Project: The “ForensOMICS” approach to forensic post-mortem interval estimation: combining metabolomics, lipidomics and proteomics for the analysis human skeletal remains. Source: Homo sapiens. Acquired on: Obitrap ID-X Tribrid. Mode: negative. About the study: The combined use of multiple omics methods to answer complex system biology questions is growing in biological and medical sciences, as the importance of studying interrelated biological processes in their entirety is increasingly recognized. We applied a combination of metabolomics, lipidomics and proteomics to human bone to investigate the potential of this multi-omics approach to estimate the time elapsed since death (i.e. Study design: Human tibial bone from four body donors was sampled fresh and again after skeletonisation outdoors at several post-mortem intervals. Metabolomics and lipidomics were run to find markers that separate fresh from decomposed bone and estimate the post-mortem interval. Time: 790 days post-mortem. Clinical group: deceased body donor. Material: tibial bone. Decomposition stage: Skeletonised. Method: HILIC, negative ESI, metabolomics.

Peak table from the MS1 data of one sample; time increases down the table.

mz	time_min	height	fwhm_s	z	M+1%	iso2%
1168.254	7.58	6.3e4	4	1	98	67
543.440	7.58	3.2e4	10	-	-	-
440.284	7.58	3.0e4	29	-	-	-
560.479	7.58	2.9e4	3	-	-	-
642.835	7.58	2.6e4	10	-	-	-
844.943	7.58	2.6e4	4	-	-	-
703.444	7.58	2.6e4	11	-	-	-
770.796	7.58	2.4e4	14	-	-	-
1138.279	7.58	2.2e4	4	1	62	-
1167.253	7.59	4.9e4	5	-	-	-
789.473	7.60	3.6e4	6	-	-	-
380.861	7.60	2.2e4	22	-	-	-
692.851	7.61	2.4e4	9	-	-	-
634.888	7.62	2.6e4	28	-	-	-
853.640	7.63	5.7e4	12	1	69	-
784.508	7.63	3.6e4	5	-	-	-
570.843	7.63	3.4e4	3	-	-	-
379.920	7.63	3.3e4	9	-	-	-
784.578	7.63	2.9e4	10	-	-	-
498.846	7.63	2.8e4	38	-	-	-
704.810	7.63	2.6e4	11	-	-	-
598.852	7.63	2.5e4	25	-	-	-
718.792	7.63	2.3e4	12	-	-	-
462.878	7.63	2.2e4	33	-	-	-
629.416	7.63	2.1e4	5	-	-	-
494.834	7.63	2.1e4	24	-	-	-
920.598	7.64	3.0e4	6	-	-	-
633.494	7.64	2.9e4	5	-	-	-
837.615	7.64	2.5e4	9	-	-	-
604.870	7.64	2.5e4	3	-	-	-
752.409	7.64	2.3e4	3	-	-	-
841.472	7.64	2.2e4	19	-	-	-
600.521	7.65	5.7e4	2	-	-	-
722.406	7.65	4.2e4	42	-	-	-
568.835	7.65	2.6e4	10	-	-	-
618.847	7.65	2.4e4	22	-	-	-
698.583	7.66	2.4e4	3	-	-	-
807.427	7.66	2.3e4	24	-	-	-
590.489	7.67	1.0e5	4	1	40	33
570.464	7.67	6.1e4	3	1	49	-
566.833	7.67	3.7e4	35	-	-	-
617.509	7.67	3.6e4	3	-	-	-
438.872	7.67	3.2e4	19	-	-	-
624.864	7.67	3.0e4	25	-	-	-
728.387	7.67	2.4e4	6	-	-	-
867.630	7.67	2.3e4	28	-	-	-
776.811	7.68	3.0e4	5	-	-	-
886.748	7.68	2.7e4	4	-	-	-
742.536	7.69	7.0e4	4	1	36	-
556.877	7.69	3.7e4	16	-	-	-
597.484	7.69	3.4e4	3	-	-	-
877.551	7.69	3.3e4	17	-	-	-
447.907	7.69	2.8e4	8	-	-	-
682.506	7.69	2.7e4	10	-	-	-
713.413	7.69	2.3e4	22	-	-	-
832.449	7.69	2.2e4	6	-	-	-
708.825	7.70	4.5e4	41	-	-	-
707.593	7.70	3.5e4	6	-	-	-
608.502	7.70	3.1e4	6	-	-	-
650.548	7.70	3.0e4	5	-	-	-
718.853	7.71	7.4e4	10	-	-	-
515.894	7.71	3.4e4	14	-	-	-
463.894	7.71	3.3e4	24	-	-	-
453.924	7.71	2.6e4	18	-	-	-
568.628	7.71	2.6e4	7	-	-	-
696.859	7.71	2.6e4	11	-	-	-
583.882	7.71	2.3e4	22	-	-	-
718.483	7.72	1.0e5	5	1	44	-
708.453	7.72	6.0e4	4	-	-	-
786.840	7.72	4.4e4	11	-	-	-
734.521	7.72	4.2e4	7	-	-	-
724.440	7.72	4.0e4	6	-	-	-
487.377	7.72	3.8e4	9	-	-	-
724.869	7.72	3.1e4	19	-	-	-
848.809	7.72	3.0e4	9	-	-	-
887.461	7.72	2.6e4	34	-	-	-
595.368	7.72	2.3e4	6	-	-	-
626.534	7.72	1.1e5	7	1	48	-
688.390	7.72	1.0e5	32	-	-	-
700.492	7.72	9.1e4	5	1	40	-
578.556	7.72	8.0e4	7	-	-	-
617.432	7.72	7.9e4	7	-	-	-
586.500	7.72	6.8e4	6	-	-	-
690.532	7.72	6.3e4	6	-	-	-
831.688	7.72	6.3e4	5	-	-	-
641.471	7.72	5.9e4	4	-	-	-
733.439	7.72	4.7e4	9	-	-	-
920.709	7.72	4.0e4	17	-	-	-
1082.000	7.72	3.7e4	3	-	-	-
620.535	7.72	3.5e4	7	-	-	-
792.428	7.72	2.7e4	4	-	-	-
640.466	7.73	7.9e4	6	-	-	-
772.592	7.73	7.7e4	6	-	-	-
830.685	7.73	7.0e4	6	-	-	-
620.463	7.73	3.0e4	8	-	-	-
624.521	7.73	2.7e4	2	-	-	-
712.836	7.74	6.6e4	23	-	-	-
642.465	7.74	3.4e4	5	-	-	-
587.518	7.74	3.0e4	6	-	-	-
576.370	7.74	2.6e4	6	-	-	-
612.517	7.74	2.5e4	11	-	-	-
550.858	7.75	3.0e4	11	-	-	-
582.818	7.75	2.3e4	5	-	-	-
733.580	7.75	2.2e4	11	-	-	-
845.597	7.76	4.3e4	5	1	65	-
773.595	7.76	4.1e4	6	-	-	-
780.823	7.76	3.8e4	21	-	-	-
854.826	7.76	3.5e4	7	-	-	-
712.532	7.76	2.5e4	3	-	-	-
634.516	7.77	8.0e4	5	1	39	28
664.415	7.77	4.4e4	7	-	-	-
469.127	7.77	3.3e4	8	-	-	-
776.811	7.77	2.9e4	5	-	-	-
770.795	7.77	2.8e4	4	-	-	-
692.851	7.77	2.7e4	4	-	-	-
874.611	7.78	3.3e4	9	-	-	-
512.876	7.78	2.8e4	7	-	-	-
658.560	7.78	2.4e4	4	-	-	-
1136.004	7.79	3.8e4	4	1	93	-
568.836	7.79	2.5e4	4	-	-	-
359.261	7.79	2.2e4	12	-	-	-
570.845	7.80	3.0e4	6	-	-	-
808.624	7.80	2.7e4	28	-	-	-
658.365	7.80	2.6e4	29	-	-	-
683.504	7.80	2.5e4	9	-	-	-
601.376	7.80	2.1e4	10	-	-	-
642.444	7.81	2.7e4	5	-	-	-
438.872	7.81	2.5e4	5	-	-	-
647.535	7.82	5.4e4	5	-	-	-
873.665	7.82	4.1e4	4	1	60	-
648.536	7.82	4.1e4	4	-	-	-
361.124	7.82	2.8e4	71	-	-	-
370.159	7.82	2.7e4	17	-	-	-
583.213	7.82	2.7e4	7	-	-	-
417.285	7.82	2.4e4	6	-	-	-
708.612	7.83	9.3e4	6	1	44	-
753.545	7.83	8.3e4	10	-	-	-
631.345	7.83	5.8e4	10	-	-	-
877.551	7.83	5.4e4	6	-	-	-
1101.012	7.83	5.0e4	2	1	107	-
873.607	7.83	4.9e4	24	-	-	-
831.560	7.83	4.6e4	16	-	-	-
919.597	7.83	4.5e4	11	1	79	-
698.583	7.83	4.4e4	7	1	68	-
452.311	7.83	4.2e4	8	-	-	-
529.424	7.83	4.0e4	4	-	-	-
731.330	7.83	4.0e4	7	-	-	-
764.452	7.83	3.9e4	8	-	-	-
755.543	7.83	3.8e4	9	1	61	-
886.460	7.83	3.3e4	7	-	-	-
644.442	7.83	3.2e4	6	-	-	-
690.390	7.83	2.9e4	17	-	-	-
527.288	7.83	2.9e4	9	-	-	-
756.351	7.83	2.9e4	9	-	-	-
823.614	7.83	2.5e4	7	-	-	-
438.287	7.83	2.3e4	6	-	-	-
802.584	7.83	2.1e4	7	-	-	-
844.413	7.84	5.7e4	9	1	79	-
441.279	7.84	3.4e4	10	-	-	-
791.607	7.84	3.3e4	8	1	81	-
966.412	7.84	2.8e4	7	-	-	-
702.535	7.84	2.7e4	5	-	-	-
700.445	7.84	2.2e4	9	-	-	-
621.460	7.85	5.4e4	5	1	47	-
440.284	7.85	3.0e4	10	-	-	-
757.434	7.85	3.0e4	6	-	-	-
701.537	7.85	2.8e4	3	-	-	-
467.303	7.85	2.2e4	6	-	-	-
1101.383	7.85	2.1e4	8	-	-	-
835.450	7.86	8.7e4	6	1	36	-
767.464	7.86	8.4e4	6	1	49	-
835.612	7.86	8.3e4	17	-	-	-
748.553	7.86	7.8e4	5	1	61	-
903.438	7.86	5.3e4	7	1	45	-
820.592	7.86	4.9e4	4	1	61	-
1149.993	7.86	4.8e4	4	1	91	-
797.398	7.86	4.7e4	8	-	-	-
605.474	7.86	4.5e4	4	1	57	-
601.475	7.86	4.5e4	5	1	48	-
825.424	7.86	3.8e4	4	-	-	-
725.603	7.86	3.5e4	5	-	-	-
697.408	7.86	3.4e4	8	-	-	-
775.486	7.86	3.2e4	30	-	-	-
711.432	7.86	3.1e4	7	-	-	-
887.392	7.86	3.0e4	5	-	-	-
774.584	7.86	2.9e4	4	-	-	-
971.425	7.86	2.9e4	6	1	68	-
798.595	7.86	2.8e4	6	-	-	-
1027.377	7.86	2.7e4	5	-	-	-
735.433	7.86	2.7e4	5	-	-	-
921.707	7.86	2.7e4	5	-	-	-
1039.412	7.86	2.3e4	5	-	-	-
377.294	7.86	2.1e4	6	-	-	-
795.592	7.87	9.3e4	8	-	-	-
772.374	7.87	8.6e4	9	1	71	33
686.427	7.87	8.3e4	15	-	-	-
836.616	7.87	8.1e4	6	-	-	-
689.448	7.87	7.8e4	6	1	54	45
685.423	7.87	7.3e4	8	-	-	-
879.661	7.87	6.3e4	9	1	43	-
